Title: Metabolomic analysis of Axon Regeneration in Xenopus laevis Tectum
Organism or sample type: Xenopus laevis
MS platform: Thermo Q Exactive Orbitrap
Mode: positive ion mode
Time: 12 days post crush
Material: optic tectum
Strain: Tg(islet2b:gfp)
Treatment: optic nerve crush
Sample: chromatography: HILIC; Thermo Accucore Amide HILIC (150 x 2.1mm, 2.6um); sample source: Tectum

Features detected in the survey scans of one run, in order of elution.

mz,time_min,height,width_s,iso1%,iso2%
101.1076,0.50,2.3e5,4,-,-
428.3357,0.50,2.0e5,12,-,-
108.0809,0.50,1.8e5,3,-,-
97.0763,0.50,1.7e5,4,-,-
284.3174,0.50,1.7e5,3,-,-
343.3390,0.50,1.5e5,4,-,-
94.0655,0.50,1.5e5,4,-,-
284.3429,0.50,1.4e5,12,-,-
552.3461,0.50,8.8e4,3,-,-
570.4559,0.50,8.3e4,13,-,-
614.4819,0.50,8.2e4,14,-,-
265.0840,0.50,7.7e4,12,-,-
82.0530,0.50,7.6e4,5,-,-
367.2944,0.50,7.5e4,12,-,-
284.3122,0.50,7.4e4,5,-,-
648.4660,0.50,7.1e4,10,-,-
284.4586,0.50,7.0e4,9,-,-
284.2941,0.50,7.0e4,7,-,-
240.1799,0.55,8.1e5,4,8,-
296.2423,0.55,5.1e5,4,-,-
336.2733,0.55,4.7e5,8,-,-
208.1174,0.55,3.7e5,7,-,-
462.2966,0.55,2.7e5,8,-,-
195.1223,0.55,2.7e5,8,-,-
250.2006,0.55,2.3e5,5,-,-
258.2784,0.55,2.1e5,7,-,-
222.1694,0.55,1.9e5,8,-,-
285.2893,0.55,1.9e5,8,-,-
148.0964,0.55,1.3e5,10,-,-
298.1850,0.55,1.2e5,7,-,-
460.2745,0.55,1.1e5,7,-,-
277.0767,0.55,9.4e4,9,-,-
210.1330,0.55,9.0e4,10,-,-
373.2614,0.55,9.0e4,12,-,-
453.2083,0.59,9.4e5,5,-,-
123.0791,0.59,9.4e5,4,-,-
100.1124,0.59,9.4e5,4,-,-
493.3121,0.59,9.1e5,5,23,-
296.2939,0.59,8.8e5,5,-,-
509.2862,0.59,8.4e5,5,21,-
155.1441,0.59,8.1e5,5,-,-
543.2471,0.59,7.9e5,5,28,33
144.9818,0.59,7.8e5,5,-,-
118.0862,0.59,7.7e5,6,-,-
340.3201,0.59,7.4e5,5,-,-
130.1589,0.59,7.2e5,6,-,-
94.0655,0.59,7.1e5,4,-,-
685.3905,0.59,7.1e5,5,34,-
708.4872,0.59,7.0e5,6,39,-
527.2731,0.59,7.0e5,5,24,24
102.0553,0.59,7.0e5,4,-,-
101.1077,0.59,6.9e5,4,-,-
119.1179,0.59,6.7e5,5,-,-
312.2887,0.59,6.7e5,5,-,-
277.1042,0.59,6.4e5,5,-,-
478.2916,0.59,6.4e5,8,31,36
111.0918,0.59,6.3e5,5,-,-
270.2784,0.59,6.3e5,5,-,-
497.2344,0.59,6.2e5,5,27,-
371.0912,0.59,6.2e5,5,18,-
242.2835,0.59,6.1e5,5,-,-
483.2471,0.59,6.1e5,5,18,26
719.3513,0.59,6.1e5,5,37,44
368.4240,0.59,5.8e5,5,25,-
153.1383,0.59,5.8e5,5,-,-
437.2344,0.59,5.7e5,5,24,-
302.2834,0.59,5.5e5,5,-,-
314.3043,0.59,5.4e5,6,21,-
763.3776,0.59,5.3e5,4,37,-
97.0764,0.59,5.2e5,4,-,-
81.9883,0.59,5.2e5,5,-,-
368.3512,0.59,5.1e5,4,-,-
729.4163,0.59,5.1e5,5,42,-
472.3618,0.59,5.1e5,8,29,-
449.2860,0.59,5.1e5,5,24,-
279.0833,0.59,5.0e5,5,-,-
71.0735,0.59,4.9e5,8,-,-
188.1641,0.59,4.9e5,5,-,-
581.3642,0.59,4.8e5,5,34,-
338.2598,0.59,4.7e5,6,23,32
571.2992,0.59,4.7e5,5,27,28
615.3252,0.59,4.6e5,5,33,28
160.1329,0.59,4.5e5,5,-,-
129.1385,0.59,4.5e5,5,-,-
108.0809,0.59,4.5e5,5,-,-
366.2910,0.59,4.4e5,6,-,-
146.9800,0.59,4.4e5,4,-,-
541.2607,0.59,4.4e5,5,-,-
114.1277,0.59,4.2e5,5,-,-
374.3406,0.59,4.0e5,5,-,-
330.3144,0.59,3.9e5,6,-,-
150.1274,0.59,3.9e5,5,-,-
270.3146,0.59,3.8e5,5,-,-
312.3615,0.59,3.8e5,5,-,-
193.1809,0.59,3.8e5,5,-,-
127.1229,0.59,3.7e5,5,-,-
280.2992,0.59,3.7e5,6,-,-
90.9770,0.59,3.7e5,5,-,-
132.0030,0.59,3.7e5,6,-,-
625.3902,0.59,3.6e5,5,35,-
91.0545,0.59,3.5e5,5,-,-
481.2605,0.59,3.4e5,5,-,-
106.0653,0.59,3.4e5,7,-,-
499.2207,0.59,3.3e5,5,-,-
121.9744,0.59,3.3e5,5,-,-
254.2835,0.59,3.2e5,5,-,-
387.0859,0.59,3.2e5,7,-,-
174.1486,0.59,3.2e5,5,-,-
233.0780,0.59,3.2e5,5,-,-
773.4427,0.59,3.1e5,4,-,-
122.0964,0.59,3.1e5,5,-,-
495.0891,0.59,3.1e5,5,-,-
564.3573,0.59,3.1e5,6,-,-
465.2600,0.59,3.0e5,5,-,-
703.3771,0.59,2.9e5,5,-,-
172.9794,0.59,2.9e5,6,-,-
228.2317,0.59,2.9e5,5,-,-
158.1537,0.59,2.9e5,5,-,-
560.4142,0.59,2.8e5,6,35,-
90.0917,0.59,2.8e5,5,-,-
268.2109,0.59,2.7e5,8,-,-
400.3045,0.59,2.6e5,7,-,-
585.2866,0.59,2.6e5,6,-,-
120.0807,0.59,2.5e5,7,-,-
148.1328,0.59,2.5e5,6,-,-
74.0718,0.59,2.4e5,6,-,-
389.2497,0.59,2.3e5,4,-,-
405.0521,0.59,2.3e5,5,-,-
479.0941,0.59,2.3e5,5,-,-
669.4162,0.59,2.3e5,5,-,-
202.1797,0.59,2.3e5,5,-,-
356.3148,0.59,2.3e5,7,-,-
214.2160,0.59,2.2e5,6,-,-
108.0577,0.59,2.2e5,10,-,-
88.0761,0.59,2.1e5,7,-,-
136.1118,0.59,2.1e5,6,-,-
525.2866,0.59,2.1e5,5,-,-
807.4037,0.59,2.1e5,6,-,-
155.1539,0.59,2.1e5,7,-,-
169.1696,0.59,2.1e5,5,-,-
144.1380,0.59,2.1e5,6,-,-
329.1714,0.59,2.1e5,6,-,-
172.1691,0.59,2.0e5,6,-,-
439.2208,0.59,2.0e5,5,-,-
240.9665,0.59,2.0e5,7,-,-
272.2940,0.59,2.0e5,6,-,-
255.1560,0.59,2.0e5,6,-,-
405.2599,0.59,1.9e5,6,-,-
594.3748,0.59,1.9e5,6,-,-
205.1905,0.59,1.9e5,7,-,-
208.1327,0.59,1.9e5,5,-,-
200.2004,0.59,1.9e5,4,-,-
126.1276,0.59,1.8e5,4,-,-
368.2881,0.59,1.8e5,6,-,-
328.3201,0.59,1.7e5,6,-,-
186.1847,0.59,1.7e5,6,-,-
130.1224,0.59,1.7e5,9,-,-
830.5001,0.59,1.7e5,8,-,-
569.3130,0.59,1.7e5,5,-,-
376.3562,0.59,1.7e5,7,-,-
370.3668,0.59,1.6e5,6,-,-
371.2394,0.59,1.6e5,13,-,-
242.2471,0.59,1.6e5,6,-,-
140.0679,0.59,1.6e5,7,-,-
350.1657,0.59,1.6e5,6,-,-
117.1022,0.59,1.6e5,7,-,-
299.3049,0.59,1.5e5,6,-,-
158.9637,0.59,1.5e5,5,-,-
629.3124,0.59,1.5e5,7,-,-
511.0841,0.59,1.5e5,6,-,-
347.1297,0.59,1.5e5,6,-,-
134.0961,0.59,1.5e5,7,-,-
386.2371,0.59,1.4e5,6,-,-
347.1819,0.59,1.4e5,9,-,-
391.1923,0.59,1.4e5,7,-,-
347.1665,0.59,1.4e5,8,-,-
280.1900,0.59,1.4e5,12,-,-
212.2003,0.59,1.4e5,5,-,-
145.1333,0.59,1.4e5,10,-,-
354.2839,0.59,1.4e5,6,-,-
414.3355,0.59,1.3e5,10,-,-
294.2785,0.59,1.3e5,12,-,-
183.1488,0.59,1.3e5,4,-,-
550.6270,0.59,1.3e5,6,-,-
91.0536,0.59,1.3e5,5,-,-
713.4421,0.59,1.3e5,6,-,-
425.2856,0.59,1.3e5,6,-,-
143.1176,0.59,1.3e5,3,-,-
271.2737,0.59,1.3e5,6,-,-
334.2861,0.59,1.2e5,7,-,-
309.2456,0.59,1.2e5,6,-,-
851.4294,0.59,1.2e5,5,-,-
276.2679,0.59,1.2e5,6,-,-
114.0663,0.59,1.2e5,6,-,-
403.1920,0.59,1.2e5,6,-,-
240.2679,0.59,1.2e5,12,-,-
319.1145,0.59,1.1e5,9,-,-
638.4005,0.59,1.1e5,6,-,-
430.2634,0.59,1.1e5,5,-,-
557.1777,0.59,1.1e5,6,-,-
556.4403,0.59,1.1e5,5,-,-
183.1619,0.59,1.1e5,6,-,-
452.3934,0.59,1.0e5,8,-,-
174.1848,0.59,1.0e5,6,-,-
747.4033,0.59,9.8e4,6,-,-
460.3101,0.59,9.8e4,7,-,-
200.2368,0.59,9.6e4,10,-,-
590.4244,0.59,9.6e4,7,-,-
874.5258,0.59,9.4e4,7,-,-
664.4610,0.61,9.7e5,6,38,-
476.3051,0.61,9.4e5,6,20,-
328.2319,0.61,8.4e5,8,17,-
444.3305,0.61,7.4e5,7,27,-
393.2082,0.61,7.0e5,5,17,-
537.3383,0.61,6.7e5,5,36,-
196.2055,0.61,6.6e5,6,-,-
337.1453,0.61,6.4e5,8,19,-
372.2580,0.61,4.8e5,6,-,-
742.4480,0.61,4.6e5,6,60,32
348.3250,0.61,4.2e5,7,-,-
506.3229,0.61,4.0e5,8,32,30
786.4742,0.61,3.9e5,5,43,28
520.3312,0.61,3.8e5,8,28,-
516.3880,0.61,3.8e5,8,40,-
141.1383,0.61,3.7e5,7,-,-
752.5131,0.61,3.0e5,7,40,-
285.3272,0.61,3.0e5,8,-,-
550.3487,0.61,2.8e5,7,41,-
313.3202,0.61,2.8e5,7,-,-
416.2840,0.61,2.7e5,6,-,-
71.0820,0.61,2.2e5,7,-,-
115.1229,0.61,2.0e5,6,-,-
659.3514,0.61,1.9e5,6,66,-
326.2527,0.61,1.7e5,6,-,-
106.0864,0.61,1.7e5,6,-,-
303.1407,0.61,1.7e5,8,-,-
796.5392,0.61,1.4e5,6,-,-
474.2901,0.61,1.3e5,6,-,-
291.2155,0.61,1.2e5,8,-,-
573.4092,0.61,1.1e5,14,-,-
526.4297,0.61,1.1e5,6,-,-
512.4143,0.61,9.8e4,5,-,-
417.2076,0.61,8.4e4,12,-,-
380.2125,0.61,7.1e4,10,-,-
607.3696,0.61,7.0e4,7,-,-
125.1071,0.62,9.1e5,3,15,-
87.0920,0.62,5.9e5,5,-,-
284.3399,0.62,3.6e5,12,-,-
121.0161,0.62,3.4e5,4,-,-
251.1845,0.62,3.1e5,8,-,-
215.1248,0.62,3.1e5,8,-,-
434.2654,0.62,2.0e5,8,30,-
289.1402,0.62,1.5e5,7,-,-
165.1382,0.62,1.3e5,6,-,-
604.4396,0.62,1.1e5,6,-,-
340.3563,0.62,1.1e5,5,-,-
283.1742,0.62,9.8e4,8,-,-
342.1006,0.62,9.5e4,5,-,-
424.3617,0.62,7.4e4,7,-,-
352.1815,0.76,9.2e5,3,25,-
240.1800,0.76,2.6e5,3,-,-
103.0949,0.76,2.5e5,4,-,-
87.0920,0.76,2.0e5,5,-,-
81.0452,0.76,2.0e5,4,-,-
123.0790,0.76,1.9e5,4,-,-
95.0607,0.76,1.8e5,4,-,-
121.0162,0.76,1.2e5,5,-,-
81.9883,0.76,9.2e4,4,-,-
101.1075,0.76,7.3e4,5,-,-
256.1748,0.78,9.5e5,3,12,-
346.3096,0.78,9.5e5,3,21,-
349.1824,0.78,9.4e5,4,16,-
566.3440,0.78,9.4e5,4,31,29
118.0863,0.78,9.4e5,3,-,-
116.1071,0.78,9.1e5,3,-,-
125.1073,0.78,9.1e5,3,-,-
488.3570,0.78,8.9e5,3,26,-
365.1564,0.78,8.8e5,3,-,-
342.3359,0.78,8.5e5,3,23,-
432.2793,0.78,8.5e5,4,22,-
610.3702,0.78,8.5e5,4,39,33
139.1228,0.78,8.1e5,3,-,-
277.1134,0.78,7.7e5,4,24,-
228.2681,0.78,7.6e5,3,-,-
522.3179,0.78,7.2e5,3,27,37
620.4353,0.78,7.1e5,4,37,10
119.1179,0.78,7.1e5,3,-,-
144.9819,0.78,6.8e5,3,-,-
326.3773,0.78,6.7e5,3,15,-
337.1455,0.78,6.6e5,4,24,4
460.2681,0.78,6.5e5,4,36,-
321.1303,0.78,6.5e5,3,21,-
654.3962,0.78,6.5e5,4,33,30
409.1825,0.78,6.4e5,3,16,-
318.2784,0.78,6.4e5,3,24,-
147.1207,0.78,6.4e5,3,-,-
155.1442,0.78,6.0e5,3,-,-
444.3307,0.78,5.6e5,3,20,-
312.2889,0.78,5.5e5,3,-,-
631.2997,0.78,5.3e5,3,39,31
476.3053,0.78,5.2e5,4,24,-
296.2941,0.78,5.1e5,3,-,-
314.3045,0.78,5.1e5,3,-,-
597.3385,0.78,5.1e5,3,34,-
587.2735,0.78,5.1e5,3,31,39
453.2085,0.78,5.0e5,3,18,-
493.3124,0.78,5.0e5,4,26,-
553.3125,0.78,4.9e5,3,35,-
277.1043,0.78,4.9e5,3,-,-
313.1978,0.78,4.9e5,3,-,-
698.4222,0.78,4.8e5,4,39,27
641.3648,0.78,4.8e5,3,30,-
195.1224,0.78,4.7e5,3,-,-
141.1384,0.78,4.7e5,3,-,-
331.2083,0.78,4.6e5,3,-,-
348.3252,0.78,4.6e5,3,23,22
270.2786,0.78,4.6e5,3,-,-
664.4614,0.78,4.6e5,4,39,-
478.2919,0.78,4.5e5,3,28,34
251.1848,0.78,4.3e5,3,-,-
132.0031,0.78,4.2e5,4,-,-
212.1488,0.78,4.1e5,3,-,-
543.2474,0.78,4.0e5,3,-,-
509.2865,0.78,4.0e5,3,-,-
328.2321,0.78,3.9e5,3,-,-
208.1175,0.78,3.8e5,3,-,-
520.3314,0.78,3.8e5,4,18,-
308.2424,0.78,3.7e5,3,-,-
527.2733,0.78,3.6e5,4,25,25
366.2913,0.78,3.6e5,3,22,26
153.1384,0.78,3.6e5,3,-,-
340.3203,0.78,3.6e5,3,-,-
449.2862,0.78,3.4e5,4,20,-
215.1250,0.78,3.4e5,3,-,-
242.2837,0.78,3.4e5,3,-,-
537.3384,0.78,3.3e5,4,33,-
708.5094,0.78,3.3e5,3,51,-
188.1642,0.78,3.3e5,4,-,-
233.0781,0.78,3.3e5,3,-,-
483.2473,0.78,3.3e5,3,-,-
708.4873,0.78,3.3e5,4,39,-
182.1900,0.78,3.2e5,4,-,-
160.1329,0.78,3.2e5,3,-,-
675.3256,0.78,3.2e5,3,39,34
146.9801,0.78,3.2e5,3,-,-
449.3474,0.78,3.1e5,3,20,-
399.2496,0.78,3.1e5,4,24,-
239.1483,0.78,3.0e5,3,-,-
313.3204,0.78,2.9e5,3,24,-
338.2600,0.78,2.9e5,3,-,-
196.2056,0.78,2.9e5,4,-,-
146.0186,0.78,2.8e5,4,-,-
129.1386,0.78,2.8e5,3,-,-
368.3514,0.78,2.7e5,3,-,-
742.4485,0.78,2.7e5,3,42,-
581.3646,0.78,2.6e5,4,-,-
130.1589,0.78,2.6e5,3,-,-
429.3717,0.78,2.6e5,4,38,-
100.1123,0.78,2.6e5,3,-,-
371.0914,0.78,2.6e5,4,-,-
394.3518,0.78,2.5e5,4,-,-
302.2836,0.78,2.5e5,4,-,-
497.2346,0.78,2.5e5,3,11,-
102.1279,0.78,2.5e5,5,-,-
150.1275,0.78,2.5e5,3,-,-
301.0745,0.78,2.5e5,7,-,-
111.0918,0.78,2.4e5,3,-,-
285.3274,0.78,2.4e5,3,-,-
330.3146,0.78,2.4e5,3,-,-
368.4242,0.78,2.4e5,3,-,-
719.3517,0.78,2.4e5,3,-,-
438.3777,0.78,2.4e5,4,33,-
356.3150,0.78,2.3e5,3,-,-
481.2607,0.78,2.3e5,4,-,-
374.3408,0.78,2.3e5,3,-,-
387.0861,0.78,2.2e5,3,-,-
400.3049,0.78,2.2e5,3,-,-
685.3910,0.78,2.2e5,4,34,-
127.1229,0.78,2.2e5,3,-,-
270.3148,0.78,2.2e5,3,-,-
465.2603,0.78,2.2e5,3,-,-
571.2994,0.78,2.1e5,4,32,34
499.2212,0.78,2.1e5,3,-,-
479.3579,0.78,2.1e5,4,-,-
158.1537,0.78,2.1e5,3,-,-
202.1798,0.78,2.1e5,5,-,-
285.2894,0.78,2.1e5,3,-,-
342.1009,0.78,2.1e5,4,-,-
172.1693,0.78,2.1e5,3,-,-
121.9744,0.78,2.0e5,4,-,-
444.3075,0.78,2.0e5,3,45,-
472.3620,0.78,2.0e5,3,-,-
268.2111,0.78,2.0e5,3,-,-
114.1278,0.78,2.0e5,3,-,-
91.0545,0.78,2.0e5,3,-,-
452.3209,0.78,1.9e5,3,-,-
277.0771,0.78,1.9e5,6,-,-
272.2941,0.78,1.9e5,3,-,-
173.0782,0.78,1.8e5,5,-,-
434.2658,0.78,1.8e5,3,-,-
